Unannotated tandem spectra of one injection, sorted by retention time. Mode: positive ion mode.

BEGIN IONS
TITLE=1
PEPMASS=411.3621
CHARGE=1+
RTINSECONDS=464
107.0857 16
109.1015 29
123.1168 16
133.1009 16
157.1012 27
159.1172 18
171.1167 17
253.1950 19
393.3524 66
411.3647 100
END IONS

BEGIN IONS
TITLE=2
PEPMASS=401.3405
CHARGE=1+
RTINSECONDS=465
107.0859 24
109.1011 22
121.1014 33
135.1167 90
149.1325 24
163.1478 32
177.1636 30
273.2569 27
275.2731 100
401.3401 64
END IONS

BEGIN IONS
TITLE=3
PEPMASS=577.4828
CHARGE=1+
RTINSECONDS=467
107.0858 37
109.1013 60
121.1014 55
125.0961 33
135.1170 57
147.1171 40
149.1323 34
161.1318 29
165.1274 35
277.2161 100
END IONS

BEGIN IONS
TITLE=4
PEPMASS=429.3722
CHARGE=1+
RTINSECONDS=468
109.1014 5
123.1166 3
135.1166 3
145.1009 4
157.1017 3
159.1167 5
175.1116 8
393.3517 12
411.3615 23
429.3722 100
END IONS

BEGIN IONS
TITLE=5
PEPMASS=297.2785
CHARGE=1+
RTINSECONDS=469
107.0858 48
109.1015 52
111.1171 47
121.1013 87
135.1168 100
149.1324 71
163.1480 40
177.1637 27
247.2417 83
265.2520 35
END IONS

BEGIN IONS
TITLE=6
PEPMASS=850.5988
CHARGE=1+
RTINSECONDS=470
256.0795 4
308.1334 1
314.1222 5
339.2898 2
341.2693 1
523.3265 3
568.3451 49
594.3605 88
779.5657 4
850.5997 100
END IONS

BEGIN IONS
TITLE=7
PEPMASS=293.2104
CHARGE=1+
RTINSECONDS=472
119.0855 4
133.1010 5
149.0235 10
149.0959 9
151.1115 100
163.1115 16
177.1270 13
223.1322 11
275.1998 13
293.2110 26
END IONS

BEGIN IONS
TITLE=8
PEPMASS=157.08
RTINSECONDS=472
111.0808 1
115.9643 100
116.9721 2
121.1008 1
133.9746 20
139.0755 1
139.1114 2
157.0836 36
END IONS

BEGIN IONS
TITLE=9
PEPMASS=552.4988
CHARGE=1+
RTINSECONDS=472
109.0649 7
109.1016 4
133.1012 4
252.2678 6
262.2523 36
263.2368 27
268.2628 8
280.2629 100
298.2736 14
326.3044 11
END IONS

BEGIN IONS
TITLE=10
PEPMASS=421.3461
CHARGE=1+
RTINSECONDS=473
109.1013 6
121.1014 8
133.1010 5
159.1170 6
173.1324 24
175.1476 12
191.1793 8
199.1477 6
217.1585 100
421.3429 7
END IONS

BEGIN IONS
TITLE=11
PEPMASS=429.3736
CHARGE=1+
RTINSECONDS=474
109.1014 36
133.1009 22
147.1167 32
157.1010 24
159.1170 32
173.1326 25
253.1945 26
393.3505 59
411.3612 73
429.3719 100
END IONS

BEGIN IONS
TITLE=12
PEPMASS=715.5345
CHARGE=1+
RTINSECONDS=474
120.9663 7
164.0082 5
262.2531 4
263.2570 2
348.2865 51
362.3051 4
552.5354 6
574.5154 100
592.5261 25
672.4922 49
END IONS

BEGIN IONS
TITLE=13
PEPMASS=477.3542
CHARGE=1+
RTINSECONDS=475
137.9129 2
173.1171 11
173.1302 2
180.0860 2
195.0988 2
241.0184 2
292.1205 2
339.2889 11
348.1804 8
477.3543 100
END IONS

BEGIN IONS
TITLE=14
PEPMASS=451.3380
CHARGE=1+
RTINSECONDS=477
149.0590 23
158.9946 46
173.0105 100
174.9899 28
177.0048 37
189.0055 99
203.0200 44
291.2670 24
341.3055 40
387.2403 50
END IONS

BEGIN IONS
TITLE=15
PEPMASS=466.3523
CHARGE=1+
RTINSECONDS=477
105.0337 13
149.0596 91
163.0752 7
269.2467 6
283.2627 100
END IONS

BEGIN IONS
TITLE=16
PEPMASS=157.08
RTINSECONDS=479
115.9643 100
116.9724 1
133.9747 19
139.1118 2
157.0838 42
END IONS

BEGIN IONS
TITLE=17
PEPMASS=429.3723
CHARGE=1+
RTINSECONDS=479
107.0858 28
109.1014 37
111.1170 31
145.1012 28
159.1165 36
175.1116 54
185.1322 28
357.3149 31
393.3508 44
411.3614 100
END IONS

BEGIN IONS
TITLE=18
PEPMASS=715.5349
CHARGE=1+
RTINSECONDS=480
120.9663 6
164.0079 7
348.2869 47
362.3028 8
386.2436 2
552.5354 9
574.5155 100
592.5270 27
636.4711 2
672.4919 40
END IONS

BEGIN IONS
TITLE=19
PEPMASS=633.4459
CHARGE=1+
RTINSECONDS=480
109.1015 2
123.1165 1
209.0782 7
211.0936 33
271.2267 9
272.2284 8
321.2390 1
445.3439 10
507.1346 1
633.4437 100
END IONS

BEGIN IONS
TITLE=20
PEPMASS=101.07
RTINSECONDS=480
101.0713 100
101.0793 36
101.1079 3
101.1152 2
END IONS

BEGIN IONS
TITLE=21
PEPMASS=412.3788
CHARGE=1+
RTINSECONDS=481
109.1014 15
111.1172 4
121.1013 68
123.1170 2
137.1325 1
139.1117 100
157.1223 2
239.2370 4
394.3575 1
END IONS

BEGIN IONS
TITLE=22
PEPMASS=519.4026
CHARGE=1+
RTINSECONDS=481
163.0754 1
189.0909 1
235.1302 100
299.0615 1
319.2242 15
322.2852 1
519.4012 42
END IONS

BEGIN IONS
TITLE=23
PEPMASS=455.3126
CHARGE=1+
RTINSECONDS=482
144.0799 4
147.8387 2
297.0512 2
302.1427 2
315.1553 12
357.3764 2
414.2669 13
414.3882 2
433.1501 2
455.3111 100
END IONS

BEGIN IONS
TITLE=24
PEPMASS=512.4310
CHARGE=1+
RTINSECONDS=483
101.0600 45
113.0600 41
129.0546 24
133.1012 62
147.1166 24
151.1116 17
157.1010 18
175.1115 81
193.1221 100
211.1326 45
END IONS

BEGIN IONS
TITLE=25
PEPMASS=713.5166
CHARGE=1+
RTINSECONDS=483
120.9664 14
164.0081 22
306.2760 29
320.2927 9
404.2527 19
434.7537 2
550.5244 2
572.5004 100
590.5113 19
670.4740 40
END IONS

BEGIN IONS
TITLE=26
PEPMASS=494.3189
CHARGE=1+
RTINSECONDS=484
147.1167 1
253.0419 39
309.1045 88
327.1153 2
365.1670 100
383.1784 2
421.2301 4
447.3451 1
END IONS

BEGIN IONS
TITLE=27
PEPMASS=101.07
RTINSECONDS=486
101.0714 100
101.0794 24
101.1078 5
101.1155 2
END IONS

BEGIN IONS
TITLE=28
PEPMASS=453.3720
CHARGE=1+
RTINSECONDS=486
109.1014 34
123.1169 39
137.1324 100
201.1636 20
203.1792 31
213.1635 26
215.1792 29
243.2103 32
255.2103 19
393.3510 53
END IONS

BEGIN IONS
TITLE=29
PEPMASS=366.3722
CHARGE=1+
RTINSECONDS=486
109.1015 87
111.0807 53
111.1171 95
114.0914 59
121.1013 87
135.1168 100
149.1322 77
331.3356 66
349.3463 52
366.3730 73
END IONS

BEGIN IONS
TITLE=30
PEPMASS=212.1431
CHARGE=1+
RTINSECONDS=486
120.0809 28
151.0059 2
170.1899 2
171.0987 4
181.1007 28
212.1433 100
END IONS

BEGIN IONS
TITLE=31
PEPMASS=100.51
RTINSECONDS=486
100.0760 100
100.1125 7
100.9571 2
END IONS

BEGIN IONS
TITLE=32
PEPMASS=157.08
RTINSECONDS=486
115.9643 100
116.9723 3
133.9747 17
157.0837 33
END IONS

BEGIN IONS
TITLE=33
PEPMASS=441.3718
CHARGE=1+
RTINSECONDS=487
107.0858 39
109.1015 70
121.1013 67
123.1169 51
133.1012 34
135.1167 44
137.1325 36
245.2258 43
271.2414 36
441.3721 100
END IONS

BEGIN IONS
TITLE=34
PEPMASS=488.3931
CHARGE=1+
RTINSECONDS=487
109.1015 35
127.1118 44
155.1429 50
183.1738 28
271.1899 92
299.2212 92
309.2782 17
327.2525 45
355.2837 100
383.3144 33
END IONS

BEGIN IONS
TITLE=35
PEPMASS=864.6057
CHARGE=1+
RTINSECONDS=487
145.0488 3
156.8763 3
211.2035 4
257.2104 16
285.2419 100
311.2581 6
313.2728 3
426.4620 4
864.6113 13
END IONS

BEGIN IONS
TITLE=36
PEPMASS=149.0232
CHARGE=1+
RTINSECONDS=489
105.0338 60
107.0859 1
111.0440 1
121.0286 18
121.1012 1
121.9663 1
131.0493 1
132.9859 1
149.0232 100
END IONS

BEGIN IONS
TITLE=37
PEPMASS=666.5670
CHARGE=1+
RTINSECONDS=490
109.1015 34
135.1170 18
239.2372 17
265.2527 19
313.2732 36
339.2883 24
341.2682 36
367.2836 32
410.3256 23
577.5179 100
END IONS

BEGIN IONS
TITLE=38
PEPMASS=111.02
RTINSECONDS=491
102.9568 100
106.0154 63
END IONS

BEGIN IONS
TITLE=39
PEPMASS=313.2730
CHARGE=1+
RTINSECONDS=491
103.0755 12
109.1014 36
111.1173 4
119.0219 4
123.1170 21
137.1329 5
239.2361 11
239.2585 4
257.2467 27
313.2732 100
END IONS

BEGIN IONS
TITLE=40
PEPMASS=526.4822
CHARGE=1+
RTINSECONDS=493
101.0600 8
133.1011 9
175.1119 14
193.1225 17
211.1329 4
224.2367 12
236.2364 34
252.2679 22
264.2681 100
282.2796 11
END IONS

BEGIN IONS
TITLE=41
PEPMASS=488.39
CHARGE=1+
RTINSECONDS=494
109.1016 7
123.1172 5
127.8684 3
187.0963 15
215.1275 100
221.2257 3
239.2380 12
383.3157 76
394.2390 3
447.3439 7
END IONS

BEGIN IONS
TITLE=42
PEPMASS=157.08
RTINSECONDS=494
115.9643 100
133.9747 19
139.1119 1
157.0836 41
END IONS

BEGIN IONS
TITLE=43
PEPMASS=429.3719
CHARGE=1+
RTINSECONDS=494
149.0960 10
163.1116 20
165.0909 100
175.1114 7
177.0908 9
191.1067 14
205.1221 14
219.1376 8
233.1534 5
429.3722 12
END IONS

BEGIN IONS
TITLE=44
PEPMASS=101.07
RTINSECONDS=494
101.0351 5
101.0713 100
101.0793 28
101.1077 10
101.1152 2
END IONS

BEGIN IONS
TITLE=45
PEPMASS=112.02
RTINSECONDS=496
100.0141 19
100.9508 14
100.9568 100
104.9524 33
END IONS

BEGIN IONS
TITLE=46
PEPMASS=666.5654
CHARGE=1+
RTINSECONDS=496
109.1015 35
121.1011 20
123.1172 19
265.2527 19
313.2732 41
339.2892 25
341.2680 27
367.2844 30
410.3275 20
577.5183 100
END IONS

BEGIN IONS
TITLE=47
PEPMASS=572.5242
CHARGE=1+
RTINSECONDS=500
121.1015 4
252.2680 14
264.2681 49
265.2523 22
270.2787 7
272.2575 6
282.2787 100
300.2891 42
536.5032 18
554.5132 19
END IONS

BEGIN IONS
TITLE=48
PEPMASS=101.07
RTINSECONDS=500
101.0349 17
101.0713 100
101.0792 22
101.1077 17
END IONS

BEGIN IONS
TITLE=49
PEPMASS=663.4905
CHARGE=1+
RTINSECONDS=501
128.0319 8
334.2343 4
403.2556 3
421.2667 20
435.2820 4
558.4473 3
576.4590 38
601.4910 3
645.4807 14
663.4908 100
END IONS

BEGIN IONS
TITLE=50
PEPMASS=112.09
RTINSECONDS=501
100.9571 1
104.9520 1
107.0128 1
112.0872 100
END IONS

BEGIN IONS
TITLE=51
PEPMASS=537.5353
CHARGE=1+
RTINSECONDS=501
167.0548 1
264.2690 1
265.2705 3
281.2944 27
282.2787 100
299.0610 1
299.3049 15
300.0621 3
END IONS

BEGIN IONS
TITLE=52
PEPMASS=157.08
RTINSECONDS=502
115.9643 100
116.9721 2
133.9747 18
157.0835 84
END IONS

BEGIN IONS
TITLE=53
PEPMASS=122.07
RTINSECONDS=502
103.9558 2
105.0449 2
107.0733 2
122.0714 100
END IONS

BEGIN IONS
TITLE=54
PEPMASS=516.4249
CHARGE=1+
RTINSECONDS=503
109.1015 34
127.1118 88
137.1324 17
155.1430 58
183.1740 29
271.1902 11
299.2214 93
327.2525 100
355.2835 79
383.3155 87
END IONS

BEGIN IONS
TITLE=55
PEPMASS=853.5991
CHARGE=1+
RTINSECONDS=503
513.3036 12
515.3182 14
539.3203 5
541.3334 4
655.4667 2
691.5466 1
761.5513 3
853.6001 100
END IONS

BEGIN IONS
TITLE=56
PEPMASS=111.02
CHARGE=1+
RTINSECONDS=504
102.9565 100
END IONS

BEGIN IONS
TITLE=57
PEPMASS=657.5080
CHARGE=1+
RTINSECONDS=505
301.2147 2
319.2234 22
339.2899 3
375.2495 12
377.7037 2
401.2314 6
591.9238 2
629.0935 3
629.4295 2
657.5049 100
END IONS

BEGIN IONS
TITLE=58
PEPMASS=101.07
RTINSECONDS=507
101.0349 34
101.0713 100
101.0792 17
101.1077 25
END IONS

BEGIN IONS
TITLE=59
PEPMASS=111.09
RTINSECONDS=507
102.9567 1
111.0919 100
END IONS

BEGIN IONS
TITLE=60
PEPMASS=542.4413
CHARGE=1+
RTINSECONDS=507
109.1015 12
121.1012 11
127.1116 9
135.1168 17
243.1588 100
265.2518 11
271.1900 12
299.2206 9
409.3307 39
437.3619 45
END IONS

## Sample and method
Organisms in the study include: Homo sapiens, Felis catus
Acquired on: qExactive
Method: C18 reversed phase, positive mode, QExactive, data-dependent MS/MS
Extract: 70% methanol swab extract
Title: Fermentation Festival Samples GNPS
Tags: Fermentation
